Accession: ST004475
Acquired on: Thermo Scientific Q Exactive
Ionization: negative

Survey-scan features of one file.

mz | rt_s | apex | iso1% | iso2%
105.955 | 358 | 5.8e4 | - | -
780.502 | 358 | 4.9e4 | - | -
780.002 | 358 | 1.8e5 | - | -
739.503 | 358 | 1.5e5 | 125 | -
635.014 | 358 | 1.3e5 | - | -
82.003 | 359 | 2.5e5 | - | -
157.012 | 359 | 1.4e5 | - | -
463.012 | 359 | 3.0e5 | - | -
610.070 | 359 | 2.2e5 | - | -
973.529 | 359 | 1.2e5 | - | -
591.025 | 360 | 2.5e5 | - | -
468.705 | 360 | 2.5e5 | - | -
553.011 | 360 | 2.4e5 | - | -
862.003 | 360 | 2.2e5 | - | -
428.022 | 360 | 1.8e5 | - | -
550.621 | 360 | 1.5e5 | - | -
903.506 | 360 | 6.2e4 | - | -
862.505 | 360 | 5.6e4 | - | -
604.014 | 360 | 2.8e5 | - | -
697.998 | 360 | 2.3e5 | - | -
328.984 | 360 | 1.8e5 | - | -
119.054 | 360 | 1.7e5 | - | -
447.067 | 360 | 1.1e5 | - | -
615.995 | 361 | 2.8e5 | 39 | -
74.024 | 361 | 2.4e5 | - | -
740.003 | 361 | 1.9e5 | - | -
137.991 | 361 | 1.7e5 | - | -
750.980 | 361 | 1.0e5 | - | -
469.352 | 362 | 1.9e5 | - | -
140.838 | 362 | 1.8e5 | - | -
645.517 | 362 | 1.5e5 | - | -
82.003 | 362 | 1.5e5 | - | -
199.009 | 362 | 1.3e5 | - | -
810.023 | 362 | 1.2e5 | - | -
944.005 | 362 | 1.1e5 | - | -
529.037 | 362 | 5.1e4 | - | -
238.994 | 362 | 1.8e5 | - | -
687.020 | 362 | 8.5e4 | - | -
112.986 | 363 | 2.2e5 | - | -
180.957 | 363 | 1.4e5 | - | -
533.992 | 363 | 1.2e5 | - | -
575.495 | 363 | 9.0e4 | - | -
657.498 | 363 | 4.4e4 | - | -
130.060 | 363 | 2.1e5 | - | -
447.035 | 363 | 2.0e5 | - | -
327.046 | 363 | 8.8e4 | - | -
493.994 | 364 | 8.2e4 | - | -
844.962 | 364 | 8.1e4 | - | -
586.974 | 364 | 4.3e4 | - | -
418.326 | 364 | 7.0e4 | - | -
594.989 | 364 | 6.7e4 | - | -
331.177 | 365 | 8.5e4 | - | -
267.090 | 365 | 6.0e4 | - | -
962.046 | 365 | 3.5e4 | - | -
130.060 | 365 | 1.7e5 | - | -
627.976 | 365 | 9.1e4 | - | -
554.006 | 365 | 8.0e4 | - | -
532.983 | 365 | 6.7e4 | - | -
374.013 | 365 | 3.5e4 | - | -
307.998 | 366 | 3.2e5 | - | -
484.040 | 366 | 2.2e5 | - | -
566.043 | 366 | 1.1e5 | - | -
460.330 | 366 | 9.5e4 | - | -
164.072 | 366 | 8.7e4 | - | -
832.983 | 366 | 7.3e4 | - | -
403.264 | 366 | 5.9e4 | - | -
463.255 | 366 | 5.8e4 | - | -
473.275 | 366 | 3.1e4 | - | -
116.072 | 367 | 3.5e5 | - | -
402.037 | 367 | 2.9e5 | - | -
417.322 | 367 | 2.2e5 | - | -
472.003 | 367 | 1.6e5 | - | -
142.996 | 367 | 9.3e4 | - | -
648.046 | 367 | 8.9e4 | - | -
122.023 | 367 | 8.4e4 | - | -
235.974 | 367 | 7.2e4 | - | -
337.187 | 367 | 7.1e4 | - | -
461.276 | 367 | 6.3e4 | - | -
177.092 | 367 | 6.3e4 | - | -
285.026 | 367 | 5.9e4 | - | -
730.049 | 367 | 5.9e4 | - | -
180.038 | 367 | 5.9e4 | - | -
359.171 | 367 | 5.3e4 | - | -
614.986 | 367 | 5.1e4 | - | -
265.075 | 367 | 2.3e5 | - | -
375.203 | 367 | 1.1e5 | - | -
168.066 | 367 | 1.0e5 | - | -
495.281 | 367 | 8.6e4 | - | -
137.061 | 367 | 8.6e4 | - | -
435.223 | 367 | 8.3e4 | - | -
145.087 | 367 | 8.0e4 | - | -
405.213 | 367 | 7.7e4 | - | -
403.234 | 367 | 7.7e4 | - | -
365.064 | 367 | 7.5e4 | - | -
137.028 | 367 | 7.3e4 | - | -
275.150 | 367 | 6.5e4 | - | -
349.187 | 367 | 5.9e4 | - | -
507.281 | 367 | 5.4e4 | - | -
447.224 | 367 | 5.2e4 | - | -
303.182 | 367 | 5.1e4 | - | -
345.156 | 367 | 4.8e4 | - | -
320.034 | 368 | 3.6e5 | - | -
225.994 | 368 | 3.0e5 | - | -
459.327 | 368 | 2.3e5 | - | -
363.203 | 368 | 2.1e5 | - | -
437.239 | 368 | 2.0e5 | 20 | -
238.031 | 368 | 1.7e5 | - | -
333.156 | 368 | 1.6e5 | - | -
419.229 | 368 | 1.1e5 | - | -
321.156 | 368 | 1.1e5 | - | -
163.024 | 368 | 1.1e5 | - | -
477.270 | 368 | 1.1e5 | - | -
171.027 | 368 | 1.0e5 | - | -
241.108 | 368 | 9.9e4 | - | -
433.244 | 368 | 9.1e4 | - | -
449.239 | 368 | 8.7e4 | - | -
377.218 | 368 | 8.1e4 | - | -
346.260 | 368 | 7.7e4 | - | -
535.291 | 368 | 6.9e4 | - | -
182.955 | 368 | 6.3e4 | - | -
491.286 | 368 | 5.8e4 | - | -
479.286 | 368 | 5.4e4 | - | -
261.134 | 368 | 5.2e4 | - | -
109.030 | 368 | 4.9e4 | - | -
447.260 | 368 | 4.9e4 | - | -
403.197 | 368 | 4.6e4 | - | -
235.121 | 368 | 4.6e4 | - | -
415.234 | 368 | 4.5e4 | - | -
220.991 | 368 | 4.3e4 | - | -
151.051 | 368 | 4.2e4 | - | -
139.040 | 368 | 3.8e4 | - | -
379.197 | 368 | 2.7e5 | 22 | -
311.169 | 368 | 2.7e5 | 16 | -
97.066 | 368 | 1.9e5 | - | -
305.161 | 368 | 1.6e5 | - | -
309.068 | 368 | 1.5e5 | - | -
259.091 | 368 | 1.4e5 | - | -
421.244 | 368 | 1.4e5 | - | -
246.042 | 368 | 1.3e5 | - | -
335.171 | 368 | 1.1e5 | - | -
453.234 | 368 | 1.1e5 | - | -
120.017 | 368 | 1.1e5 | - | -
215.065 | 368 | 1.1e5 | - | -
361.187 | 368 | 1.1e5 | - | -
215.051 | 368 | 1.0e5 | - | -
352.213 | 368 | 1.0e5 | - | -
519.348 | 368 | 9.1e4 | - | -
357.192 | 368 | 9.1e4 | - | -
95.050 | 368 | 9.0e4 | - | -
493.265 | 368 | 8.6e4 | - | -
393.213 | 368 | 8.5e4 | - | -
435.260 | 368 | 8.5e4 | - | -
273.134 | 368 | 8.2e4 | - | -
473.074 | 368 | 7.8e4 | - | -
197.049 | 368 | 7.7e4 | - | -
347.171 | 368 | 7.6e4 | - | -
431.229 | 368 | 7.4e4 | - | -
194.989 | 368 | 7.4e4 | - | -
333.192 | 368 | 7.1e4 | - | -
217.108 | 368 | 7.0e4 | - | -
535.312 | 368 | 7.0e4 | - | -
87.045 | 368 | 6.9e4 | - | -
391.071 | 368 | 6.7e4 | - | -
359.208 | 368 | 6.4e4 | - | -
345.192 | 368 | 6.3e4 | - | -
389.218 | 368 | 6.3e4 | - | -
451.255 | 368 | 6.2e4 | - | -
475.255 | 368 | 6.1e4 | - | -
417.213 | 368 | 5.9e4 | - | -
395.192 | 368 | 5.9e4 | - | -
551.307 | 368 | 5.8e4 | - | -
511.275 | 368 | 5.8e4 | - | -
127.077 | 368 | 5.4e4 | - | -
421.208 | 368 | 5.3e4 | - | -
121.066 | 368 | 5.1e4 | - | -
361.223 | 368 | 5.0e4 | - | -
377.182 | 368 | 4.8e4 | - | -
598.954 | 368 | 4.5e4 | - | -
379.234 | 368 | 4.4e4 | - | -
139.077 | 368 | 4.3e4 | - | -
211.134 | 368 | 3.8e4 | - | -
339.200 | 368 | 3.8e4 | - | -
99.045 | 369 | 1.8e5 | - | -
164.039 | 369 | 1.6e5 | - | -
317.161 | 369 | 1.3e5 | - | -
111.045 | 369 | 1.0e5 | - | -
297.153 | 369 | 9.9e4 | - | -
277.129 | 369 | 9.4e4 | - | -
244.130 | 369 | 8.8e4 | - | -
165.028 | 369 | 8.4e4 | - | -
335.090 | 369 | 8.2e4 | - | -
243.124 | 369 | 7.4e4 | - | -
301.166 | 369 | 7.3e4 | - | -
321.192 | 369 | 7.2e4 | - | -
236.971 | 369 | 6.9e4 | - | -
315.145 | 369 | 6.9e4 | - | -
82.003 | 369 | 6.8e4 | - | -
373.187 | 369 | 6.6e4 | - | -
291.145 | 369 | 6.1e4 | - | -
239.060 | 369 | 5.8e4 | - | -
109.066 | 369 | 5.6e4 | - | -
319.140 | 369 | 5.4e4 | - | -
289.129 | 369 | 5.4e4 | - | -
459.260 | 369 | 5.1e4 | - | -
153.092 | 369 | 4.9e4 | - | -
97.029 | 369 | 4.5e4 | - | -
395.229 | 369 | 4.2e4 | - | -
225.113 | 369 | 3.7e4 | - | -
166.984 | 369 | 3.5e4 | - | -
553.323 | 369 | 3.5e4 | - | -
221.155 | 369 | 3.3e4 | - | -
338.999 | 369 | 3.2e4 | - | -
140.945 | 369 | 3.1e4 | - | -
120.977 | 369 | 3.1e4 | - | -
159.002 | 369 | 3.4e5 | - | -
230.039 | 369 | 2.8e5 | - | -
391.198 | 369 | 1.3e5 | - | -
299.150 | 369 | 1.1e5 | - | -
193.065 | 369 | 1.0e5 | - | -
680.957 | 369 | 8.1e4 | - | -
99.047 | 369 | 6.9e4 | - | -
319.176 | 369 | 6.4e4 | - | -
163.063 | 369 | 6.0e4 | - | -
196.011 | 369 | 5.9e4 | - | -
168.003 | 369 | 5.9e4 | - | -
329.161 | 369 | 5.6e4 | - | -
125.097 | 369 | 5.5e4 | - | -
213.150 | 369 | 5.0e4 | - | -
213.964 | 369 | 4.7e4 | - | -
219.007 | 369 | 4.6e4 | - | -
131.091 | 369 | 4.5e4 | - | -
83.049 | 369 | 4.4e4 | - | -
409.208 | 369 | 3.5e4 | - | -
105.038 | 369 | 3.2e4 | - | -
104.021 | 370 | 2.9e5 | - | -
105.955 | 370 | 1.9e5 | - | -
325.184 | 370 | 1.7e5 | 19 | 20
224.166 | 370 | 8.2e4 | - | -
128.045 | 370 | 7.7e4 | - | -
387.202 | 370 | 5.4e4 | - | -
129.976 | 370 | 4.5e4 | - | -
228.068 | 370 | 3.3e4 | - | -
135.051 | 370 | 3.3e4 | - | -
132.992 | 370 | 3.3e4 | - | -
343.176 | 370 | 3.3e4 | - | -
144.045 | 371 | 4.8e4 | - | -
166.051 | 371 | 3.7e4 | - | -
382.012 | 371 | 3.7e4 | - | -
165.067 | 371 | 3.4e4 | - | -
127.897 | 371 | 3.0e5 | - | -
118.041 | 371 | 7.2e4 | - | -
82.003 | 372 | 4.8e4 | - | -
110.036 | 372 | 4.5e4 | - | -
118.030 | 372 | 4.0e4 | - | -
166.994 | 372 | 3.7e4 | - | -
135.045 | 372 | 1.2e5 | - | -
164.042 | 372 | 9.5e4 | - | -
450.980 | 372 | 5.9e4 | - | -
320.092 | 372 | 5.5e4 | - | -
162.940 | 372 | 5.0e4 | - | -
303.233 | 372 | 4.2e4 | - | -
112.923 | 372 | 3.9e4 | - | -
191.108 | 372 | 3.1e4 | - | -
297.103 | 372 | 3.1e4 | - | -
165.038 | 373 | 1.9e5 | - | -
148.906 | 373 | 1.3e5 | - | -
148.950 | 373 | 6.4e4 | - | -
147.963 | 373 | 5.3e4 | - | -
195.077 | 373 | 4.3e4 | - | -
158.910 | 373 | 4.0e4 | - | -
434.948 | 373 | 3.7e4 | - | -
119.947 | 373 | 3.7e4 | - | -
165.050 | 373 | 3.5e4 | - | -
135.971 | 374 | 8.6e4 | - | -
148.970 | 374 | 8.0e4 | - | -
124.052 | 374 | 6.3e4 | - | -
164.984 | 374 | 5.3e4 | - | -
163.941 | 374 | 4.2e4 | - | -
101.981 | 375 | 9.7e4 | - | -
136.040 | 375 | 4.7e4 | - | -
122.061 | 375 | 4.3e4 | - | -
368.977 | 375 | 6.4e4 | - | -
103.025 | 375 | 5.2e4 | - | -
98.949 | 375 | 3.8e4 | - | -
132.930 | 375 | 3.5e4 | - | -
347.103 | 376 | 7.9e4 | - | -
117.929 | 376 | 5.8e4 | - | -
88.004 | 376 | 2.2e5 | - | -
119.976 | 376 | 1.2e5 | - | -
253.086 | 376 | 1.1e5 | - | -
124.984 | 376 | 9.9e4 | - | -
125.036 | 376 | 4.1e4 | - | -
204.969 | 376 | 3.1e4 | - | -
161.885 | 377 | 4.2e4 | - | -
142.925 | 377 | 3.8e4 | - | -
215.115 | 377 | 3.1e4 | - | -
158.939 | 378 | 2.7e5 | - | -
159.887 | 378 | 1.1e5 | - | -
92.975 | 378 | 1.4e5 | - | -
122.025 | 378 | 4.6e4 | - | -
90.028 | 379 | 5.3e4 | - | -
352.946 | 379 | 4.3e4 | - | -
80.917 | 379 | 3.3e4 | - | -
160.935 | 379 | 3.4e5 | - | -
159.939 | 379 | 1.2e5 | - | -
213.015 | 379 | 5.8e4 | - | -
135.030 | 379 | 5.4e4 | - | -
94.972 | 379 | 5.2e4 | - | -
125.061 | 379 | 4.0e4 | - | -
216.901 | 379 | 3.3e4 | - | -
120.987 | 379 | 3.1e4 | - | -
183.005 | 380 | 4.4e4 | - | -
139.015 | 381 | 3.7e4 | - | -
234.976 | 381 | 1.7e5 | - | -
314.946 | 381 | 7.3e4 | - | -
165.041 | 381 | 6.9e4 | - | -
213.077 | 381 | 5.3e4 | - | -
145.118 | 381 | 5.2e4 | - | -
191.020 | 381 | 4.8e4 | - | -
146.059 | 381 | 4.3e4 | - | -
168.013 | 381 | 3.2e4 | - | -
116.035 | 382 | 9.6e4 | - | -
196.073 | 382 | 4.2e4 | - | -
195.138 | 382 | 3.4e4 | - | -
217.108 | 382 | 5.3e4 | - | -
153.031 | 382 | 3.9e4 | - | -
174.992 | 383 | 2.4e5 | - | -
103.004 | 383 | 2.1e5 | - | -
143.046 | 383 | 1.3e5 | - | -
127.040 | 383 | 1.3e5 | - | -
194.964 | 383 | 3.1e4 | - | -
231.087 | 383 | 8.1e4 | - | -
249.047 | 383 | 6.7e4 | - | -
167.044 | 383 | 5.7e4 | - | -
118.005 | 383 | 3.1e4 | - | -
182.921 | 384 | 1.4e5 | - | -
177.077 | 384 | 1.1e5 | - | -
147.066 | 384 | 7.1e4 | - | -
116.044 | 384 | 5.6e4 | - | -
161.936 | 384 | 4.3e4 | - | -
191.092 | 384 | 4.2e4 | - | -
159.066 | 385 | 2.6e5 | 7 | -
146.065 | 385 | 2.4e5 | - | -
259.119 | 385 | 1.4e5 | - | -
137.025 | 385 | 1.3e5 | - | -
201.983 | 385 | 3.8e4 | - | -
139.020 | 385 | 3.5e4 | - | -
202.026 | 385 | 1.6e5 | - | -
203.093 | 385 | 6.4e4 | - | -
125.946 | 385 | 6.3e4 | - | -
141.895 | 385 | 5.9e4 | - | -
83.001 | 385 | 3.7e4 | - | -
126.020 | 385 | 3.7e4 | - | -
132.819 | 385 | 3.3e4 | - | -
220.996 | 386 | 8.0e4 | - | -
161.082 | 386 | 7.9e4 | - | -
130.051 | 386 | 7.1e4 | - | -
204.970 | 386 | 5.8e4 | - | -
102.020 | 386 | 4.6e4 | - | -
141.041 | 386 | 4.6e4 | - | -
256.996 | 386 | 4.3e4 | - | -
149.046 | 386 | 4.3e4 | - | -
120.038 | 386 | 4.1e4 | - | -
335.171 | 386 | 3.8e4 | - | -
122.033 | 386 | 2.0e5 | - | -
139.897 | 386 | 1.4e5 | - | -
133.051 | 386 | 1.3e5 | - | -
72.009 | 386 | 6.4e4 | - | -
164.035 | 386 | 5.2e4 | - | -
141.894 | 386 | 4.5e4 | - | -
154.942 | 386 | 3.4e4 | - | -
271.228 | 386 | 3.4e4 | - | -
99.926 | 387 | 2.4e5 | - | -
215.092 | 387 | 1.2e5 | - | -
184.919 | 387 | 8.4e4 | - | -
158.082 | 387 | 4.1e4 | - | -
331.050 | 387 | 4.0e4 | - | -
143.915 | 388 | 2.2e5 | - | -
157.871 | 388 | 1.3e5 | - | -
175.061 | 388 | 1.2e5 | - | -
159.869 | 388 | 1.2e5 | - | -
123.859 | 388 | 7.1e4 | - | -
232.975 | 388 | 7.0e4 | - | -
203.930 | 388 | 3.9e4 | - | -
92.035 | 388 | 3.7e4 | - | -
145.971 | 388 | 3.6e4 | - | -
290.024 | 388 | 3.3e4 | - | -
182.922 | 388 | 1.8e5 | - | -
138.860 | 388 | 1.2e5 | - | -
268.041 | 388 | 4.2e4 | - | -
141.966 | 388 | 3.9e4 | - | -
157.872 | 389 | 2.7e5 | - | -
286.974 | 389 | 7.5e4 | - | -
229.108 | 389 | 3.4e4 | - | -
169.051 | 389 | 3.2e4 | - | -
224.804 | 389 | 3.0e5 | - | -
199.098 | 389 | 1.2e5 | - | -
123.946 | 389 | 1.2e5 | - | -
125.945 | 389 | 9.3e4 | - | -
178.815 | 389 | 6.6e4 | - | -
